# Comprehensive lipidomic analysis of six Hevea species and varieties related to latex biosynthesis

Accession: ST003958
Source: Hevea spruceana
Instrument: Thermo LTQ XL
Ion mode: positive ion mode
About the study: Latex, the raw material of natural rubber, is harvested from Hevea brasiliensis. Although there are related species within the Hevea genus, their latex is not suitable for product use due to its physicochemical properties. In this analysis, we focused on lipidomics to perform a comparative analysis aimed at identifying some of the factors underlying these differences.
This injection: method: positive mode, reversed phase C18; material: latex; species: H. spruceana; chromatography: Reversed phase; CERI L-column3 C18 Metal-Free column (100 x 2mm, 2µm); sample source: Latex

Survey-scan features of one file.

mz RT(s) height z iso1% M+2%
429.1 1969 6.5e3 - - -
221.0 1970 3.3e3 - - -
1146.6 1974 2.7e3 - - -
221.1 1978 3.9e3 - - -
223.1 1980 2.0e3 - - -
209.0 1981 2.2e3 - - -
282.9 1983 2.4e3 - - -
341.1 1984 4.2e3 - - -
341.1 1987 4.6e3 - - -
350.9 1987 2.4e3 - - -
359.0 1988 4.5e3 - - -
221.1 1988 3.5e3 - - -
401.1 1988 2.1e3 - - -
1303.3 1989 2.1e3 - - -
281.2 1990 3.1e3 - - -
503.1 1995 4.0e3 - - -
282.9 1995 3.4e3 - - -
299.1 1995 5.1e3 - - -
1146.6 1997 2.9e3 - - -
281.1 1997 2.4e3 - - -
221.1 1997 4.5e3 - - -
223.1 1999 3.2e3 - - -
219.2 1999 1.9e3 - - -
282.9 2002 3.2e3 - - -
282.9 2006 2.9e3 - - -
415.1 2008 5.6e3 - - -
359.0 2009 3.6e3 - - -
223.1 2009 2.1e3 - - -
429.1 2010 4.9e3 - - -
221.1 2011 4.5e3 - - -
281.0 2011 4.0e3 - - -
341.1 2015 3.6e3 - - -
221.1 2018 4.1e3 - - -
281.1 2018 3.0e3 - - -
223.1 2020 1.9e3 - - -
415.0 2021 6.1e3 - - -
255.9 2023 3.0e3 - - -
359.0 2024 3.8e3 - - -
299.1 2025 4.9e3 - - -
341.1 2025 4.0e3 - - -
416.0 2027 2.5e3 - - -
1314.6 2027 2.0e3 - - -
503.1 2028 3.3e3 - - -
255.9 2032 2.7e3 - - -
1129.9 2034 5.8e3 - - -
223.0 2036 2.1e3 - - -
221.1 2036 3.5e3 - - -
1146.6 2036 2.5e3 - - -
219.2 2039 2.4e3 - - -
299.1 2040 4.2e3 - - -
341.1 2043 2.8e3 - - -
282.9 2043 2.1e3 - - -
359.0 2045 3.7e3 - - -
415.0 2048 5.4e3 - - -
503.1 2048 2.6e3 - - -
281.1 2050 3.4e3 - - -
223.0 2050 2.7e3 - - -
341.1 2050 2.5e3 - - -
203.1 2051 1.8e3 - - -
299.1 2053 4.2e3 - - -
221.1 2055 3.7e3 - - -
503.1 2056 2.9e3 - - -
341.1 2058 3.2e3 - - -
255.9 2059 2.5e3 - - -
203.1 2060 1.8e3 - - -
1146.6 2060 3.2e3 - - -
1129.9 2063 5.3e3 - - -
341.1 2064 4.7e3 - - -
221.1 2064 4.4e3 - - -
281.1 2067 2.3e3 - - -
219.2 2069 2.2e3 - - -
281.0 2078 4.2e3 - - -
1146.6 2081 2.6e3 - - -
